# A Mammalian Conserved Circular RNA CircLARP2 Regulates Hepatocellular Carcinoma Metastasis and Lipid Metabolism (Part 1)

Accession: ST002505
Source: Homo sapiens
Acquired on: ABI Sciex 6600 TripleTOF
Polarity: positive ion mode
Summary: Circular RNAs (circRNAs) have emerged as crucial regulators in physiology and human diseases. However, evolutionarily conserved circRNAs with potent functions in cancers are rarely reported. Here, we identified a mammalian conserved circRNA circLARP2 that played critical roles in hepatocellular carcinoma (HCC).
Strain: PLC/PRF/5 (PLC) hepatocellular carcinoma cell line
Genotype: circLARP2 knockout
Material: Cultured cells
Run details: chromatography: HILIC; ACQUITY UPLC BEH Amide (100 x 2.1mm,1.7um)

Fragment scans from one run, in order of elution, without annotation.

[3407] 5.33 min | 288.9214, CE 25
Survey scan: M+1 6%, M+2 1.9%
(90.9769) 999, (220.9341) 585

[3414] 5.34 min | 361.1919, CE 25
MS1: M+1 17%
(249.0671) 265, (305.1294) 781, (361.1919) 999

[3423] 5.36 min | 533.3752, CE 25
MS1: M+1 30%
(80.9482) 280, (90.9769) 999, (220.9341) 442, (223.8654) 216, (301.8204) 271, (350.8956) 339, (413.2610) 243, (415.3284) 280

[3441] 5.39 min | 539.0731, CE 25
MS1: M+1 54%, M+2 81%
(80.9481) 56, (90.9770) 101, (91.0545) 131, (116.0529) 137, (172.1151) 658, (196.1118) 582, (196.8510) 22, (211.9581) 31, (216.2761) 31, (220.9339) 133, (262.9223) 36, (286.0343) 266, (288.9215) 93, (288.9578) 22, (294.8796) 62, (298.9896) 30, (300.0593) 32, (301.8163) 24, (302.0621) 25, (309.0528) 29, (335.9957) 35, (340.3082) 22, (348.3113) 27, (350.8900) 34, (362.8667) 49, (390.0432) 98, (402.1388) 26, (402.8999) 30, (463.1245) 39, (539.0735) 999

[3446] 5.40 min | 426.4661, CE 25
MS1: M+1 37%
(80.9482) 14, (84.0166) 6, (90.9769) 53, (109.1010) 6, (168.9621) 7, (196.9995) 7, (220.9342) 40, (250.9385) 9, (288.9202) 19, (293.1713) 6, (298.9203) 21, (301.8243) 15, (357.9954) 26, (385.1767) 8, (426.4659) 999

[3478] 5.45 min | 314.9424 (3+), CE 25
(80.9482) 66, (81.0705) 41, (90.9768) 210, (98.9188) 35, (121.1012) 83, (131.5856) 34, (139.1113) 157, (145.0995) 42, (149.0966) 38, (157.1217) 73, (164.9196) 62, (181.4026) 38, (184.8884) 148, (185.1172) 105, (203.1274) 813, (206.9102) 45, (214.6082) 81, (224.9214) 88, (232.8906) 109, (242.9320) 46, (246.8595) 141, (246.9454) 117, (250.9005) 639, (259.1901) 456, (264.8699) 135, (268.9108) 999, (273.9172) 117, (280.2347) 119, (286.9209) 56, (291.9275) 111, (298.2450) 160, (301.8310) 79, (310.9587) 56, (480.4409) 43, (892.5014) 34, (905.2263) 42

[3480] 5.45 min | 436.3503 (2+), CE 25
(90.9770) 386, (95.0859) 56, (97.1016) 53, (100.5749) 40, (141.3484) 40, (149.0229) 209, (164.9217) 41, (167.0338) 75, (188.1311) 36, (197.2893) 43, (220.9340) 999, (254.9024) 38, (259.3027) 39, (262.1318) 40, (270.8264) 48, (288.9213) 800, (349.1102) 35, (350.5210) 36, (386.8943) 48, (436.3545) 84

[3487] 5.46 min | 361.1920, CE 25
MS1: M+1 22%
(249.0671) 293, (305.1295) 805, (361.1918) 999

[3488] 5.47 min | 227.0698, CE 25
(84.9601) 226, (90.9769) 999, (102.9704) 35, (125.9861) 110, (143.9965) 177, (158.9637) 173, (163.0274) 60, (167.0126) 34

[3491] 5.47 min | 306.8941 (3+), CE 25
(90.9770) 999, (158.9639) 81, (216.8992) 79, (238.9067) 194, (260.8864) 72, (289.1783) 66

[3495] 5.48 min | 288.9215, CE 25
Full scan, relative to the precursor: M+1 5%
(90.9769) 999, (220.9341) 598

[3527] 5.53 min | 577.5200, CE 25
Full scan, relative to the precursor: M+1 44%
(81.0703) 148, (83.0860) 137, (85.1014) 66, (90.9764) 43, (95.0857) 183, (97.1011) 82, (103.9808) 21, (109.1013) 139, (111.1167) 41, (121.1010) 56, (123.1164) 56, (125.1328) 22, (135.1166) 53, (137.1319) 43, (149.1326) 31, (151.1484) 27, (167.0538) 27, (181.8515) 24, (239.0945) 25, (239.2350) 74, (265.2515) 73, (288.9196) 54, (299.0579) 32, (301.8390) 48, (330.8451) 32, (355.0676) 46, (577.5153) 999

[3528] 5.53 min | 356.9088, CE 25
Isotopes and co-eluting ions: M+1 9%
(90.9770) 626, (158.9646) 34, (220.9339) 999, (226.9509) 34, (288.9214) 439

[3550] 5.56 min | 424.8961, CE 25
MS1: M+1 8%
(80.9482) 33, (85.1016) 31, (90.9770) 565, (95.0858) 49, (133.0856) 42, (158.9640) 40, (220.9340) 999, (239.1490) 46, (288.9213) 796, (301.8355) 43, (356.8486) 33

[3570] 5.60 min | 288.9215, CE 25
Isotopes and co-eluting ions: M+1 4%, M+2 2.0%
(90.9769) 999, (220.9341) 568

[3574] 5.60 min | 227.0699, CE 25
(84.9601) 244, (90.9769) 999, (102.9706) 37, (125.9862) 115, (143.9966) 189, (158.9638) 174, (163.0275) 57, (167.0125) 42

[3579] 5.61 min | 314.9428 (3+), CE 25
(80.9484) 76, (81.0703) 43, (90.9770) 194, (96.0145) 45, (118.8744) 47, (121.1013) 97, (125.0965) 41, (139.1117) 153, (149.0956) 57, (157.1223) 62, (164.9199) 49, (167.1062) 81, (178.9596) 41, (184.8893) 120, (185.1174) 120, (203.1273) 858, (217.9535) 55, (222.7437) 42, (224.9215) 97, (232.8897) 86, (233.1500) 44, (246.8595) 146, (246.9457) 148, (250.9006) 641, (259.1901) 513, (264.8704) 202, (268.9109) 999, (273.9164) 101, (280.2336) 243, (286.9205) 56, (291.9262) 94, (292.9489) 53, (298.2456) 226, (310.9579) 67, (541.5526) 41, (889.1039) 42

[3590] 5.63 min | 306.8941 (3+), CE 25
(90.9769) 999, (158.9642) 89, (216.8995) 71, (238.9067) 203, (260.8879) 74, (284.0201) 43, (289.1790) 67

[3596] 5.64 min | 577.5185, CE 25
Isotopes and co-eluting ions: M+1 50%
(81.0702) 121, (83.0859) 129, (85.1013) 75, (90.9766) 53, (95.0858) 190, (97.1010) 98, (109.1012) 127, (111.1165) 26, (121.1013) 59, (123.1164) 76, (125.1322) 25, (135.1171) 41, (137.1323) 30, (149.1326) 27, (167.0543) 30, (178.9967) 26, (216.2714) 30, (220.9358) 29, (239.0955) 44, (239.2362) 89, (245.1049) 23, (247.2423) 34, (265.2508) 85, (288.9211) 60, (301.8220) 31, (355.0686) 35, (371.1628) 27, (543.4921) 26, (577.5158) 999

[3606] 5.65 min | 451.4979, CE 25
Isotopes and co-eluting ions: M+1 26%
(89.0597) 12, (90.9767) 13, (145.1224) 9, (155.0702) 6, (163.1322) 17, (217.1073) 7, (301.8354) 9, (317.1941) 9, (365.7993) 5, (401.8660) 5, (451.4977) 999

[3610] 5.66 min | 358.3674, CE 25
(77.9752) 8, (80.9479) 22, (86.0966) 14, (90.9771) 60, (93.0705) 8, (93.0892) 10, (116.0529) 8, (152.9476) 8, (161.0197) 12, (168.9631) 82, (216.9022) 10, (220.9343) 29, (221.9374) 16, (230.9341) 11, (248.9436) 10, (289.9269) 14, (290.0078) 24, (298.8773) 44, (298.9213) 43, (301.8407) 11, (308.0167) 17, (330.8955) 9, (339.9041) 11, (358.3676) 999

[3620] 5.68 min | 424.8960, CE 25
(80.9480) 47, (90.9770) 569, (95.0859) 55, (220.9340) 999, (288.9212) 802, (301.8254) 33, (356.8488) 40

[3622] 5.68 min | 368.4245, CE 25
(77.9479) 15, (80.9481) 16, (82.9452) 16, (90.9769) 357, (95.0861) 13, (102.1281) 17, (109.1010) 16, (168.9634) 14, (214.0751) 42, (215.9278) 13, (220.9341) 160, (228.0355) 14, (232.9073) 17, (281.9449) 13, (287.1284) 14, (301.8348) 30, (311.7464) 15, (327.0797) 31, (344.9757) 31, (368.4265) 999

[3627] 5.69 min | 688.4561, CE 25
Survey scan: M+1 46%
(83.0716) 575, (84.9224) 516, (89.0600) 999, (90.9765) 780, (133.0855) 758, (252.7876) 500, (270.8572) 526, (288.9180) 640, (301.8398) 782, (392.3047) 594, (432.0892) 679, (674.2718) 537

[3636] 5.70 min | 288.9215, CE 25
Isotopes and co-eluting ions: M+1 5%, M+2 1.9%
(90.9770) 999, (220.9341) 576

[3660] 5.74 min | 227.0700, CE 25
(84.9601) 237, (90.9770) 999, (102.9707) 42, (125.9861) 107, (143.9966) 195, (158.9639) 164, (163.0277) 51, (167.0127) 38

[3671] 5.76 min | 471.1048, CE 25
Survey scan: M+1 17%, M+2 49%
(80.9480) 34, (90.9770) 104, (92.0490) 13, (116.0529) 187, (127.0352) 13, (128.1429) 45, (164.9209) 21, (172.1152) 359, (194.9348) 19, (220.9343) 110, (262.9211) 14, (282.2791) 62, (282.9021) 16, (286.0345) 102, (288.9225) 85, (294.8805) 40, (309.0526) 17, (334.9143) 25, (362.8675) 41, (445.8246) 15, (471.1044) 999

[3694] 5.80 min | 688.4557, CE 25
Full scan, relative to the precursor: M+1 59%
(78.1072) 471, (87.1072) 418, (89.0597) 479, (91.0951) 376, (133.0856) 999, (177.1127) 564, (288.9222) 499, (301.8324) 897, (361.0272) 728, (410.7383) 385, (635.4548) 498

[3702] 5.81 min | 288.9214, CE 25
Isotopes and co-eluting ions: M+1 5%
(90.9769) 999, (220.9341) 581

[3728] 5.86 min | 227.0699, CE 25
(84.9601) 221, (90.9770) 999, (102.9706) 44, (125.9862) 120, (143.9967) 185, (158.9639) 156, (163.0272) 59, (167.0127) 39

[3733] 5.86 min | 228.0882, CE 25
(81.0702) 61, (83.0860) 110, (84.9601) 127, (90.9771) 261, (91.9804) 126, (95.0858) 174, (97.1015) 134, (109.1015) 185, (111.0806) 46, (125.9861) 83, (126.9897) 46, (133.1011) 97, (137.0965) 57, (142.9910) 60, (143.9962) 110, (144.9996) 48, (145.9544) 95, (147.1163) 74, (151.1481) 63, (163.9650) 350, (168.9634) 999, (175.1480) 441, (181.9749) 64, (186.9806) 110, (193.1224) 70, (193.1590) 313, (210.1123) 52, (210.1499) 54, (211.0969) 102, (211.1324) 77, (211.1696) 158

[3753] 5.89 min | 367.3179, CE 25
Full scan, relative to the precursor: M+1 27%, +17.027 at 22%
(80.9481) 46, (90.9768) 33, (95.0858) 16, (96.8904) 13, (107.9670) 20, (109.1012) 21, (168.9627) 15, (184.8876) 16, (215.0333) 26, (237.0921) 13, (259.7742) 14, (298.8683) 21, (298.9149) 13, (301.8330) 22, (325.8740) 22, (344.9775) 22, (367.3179) 999

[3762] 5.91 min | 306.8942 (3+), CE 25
(90.9770) 999, (158.9639) 98, (216.8992) 81, (238.9068) 201, (260.8881) 63, (289.1785) 68

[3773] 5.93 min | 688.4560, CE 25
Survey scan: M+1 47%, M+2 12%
(89.0601) 722, (133.0857) 423, (151.0889) 316, (165.9242) 291, (165.9426) 290, (213.7817) 999, (259.7360) 308, (288.9221) 339, (301.8200) 723, (301.8565) 337, (352.1261) 283, (361.0268) 516, (646.2135) 301

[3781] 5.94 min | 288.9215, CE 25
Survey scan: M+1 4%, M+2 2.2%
(90.9770) 999, (220.9341) 579

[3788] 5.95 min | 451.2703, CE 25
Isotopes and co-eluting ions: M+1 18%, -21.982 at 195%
(80.9483) 29, (85.0288) 8, (90.9769) 32, (91.0912) 7, (124.9521) 27, (128.1510) 7, (142.9628) 7, (164.9202) 8, (246.9450) 14, (301.8311) 8, (314.8483) 22, (314.9290) 8, (324.8955) 11, (451.2701) 999

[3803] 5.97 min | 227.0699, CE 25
(84.9601) 245, (90.9770) 999, (102.9706) 38, (125.0963) 33, (125.9862) 119, (143.9966) 219, (158.9639) 154, (163.0277) 62, (167.0126) 35, (186.0434) 33, (191.1065) 31

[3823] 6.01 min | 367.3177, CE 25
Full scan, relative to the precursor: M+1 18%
(80.9483) 12, (81.0700) 8, (82.9455) 5, (90.9767) 18, (95.0857) 5, (107.9670) 7, (109.1012) 7, (200.9665) 6, (215.1451) 10, (215.1671) 8, (266.9843) 5, (301.8188) 9, (325.8712) 6, (344.9760) 14, (367.3176) 999

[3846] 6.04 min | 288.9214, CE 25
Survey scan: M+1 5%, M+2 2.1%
(90.9769) 999, (220.9340) 572

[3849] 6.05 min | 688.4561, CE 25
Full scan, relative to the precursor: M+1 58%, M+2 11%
(89.0597) 999, (92.9699) 394, (108.1075) 374, (133.0856) 592, (133.1009) 428, (184.0733) 407, (288.9220) 511, (301.8301) 749, (552.3372) 779
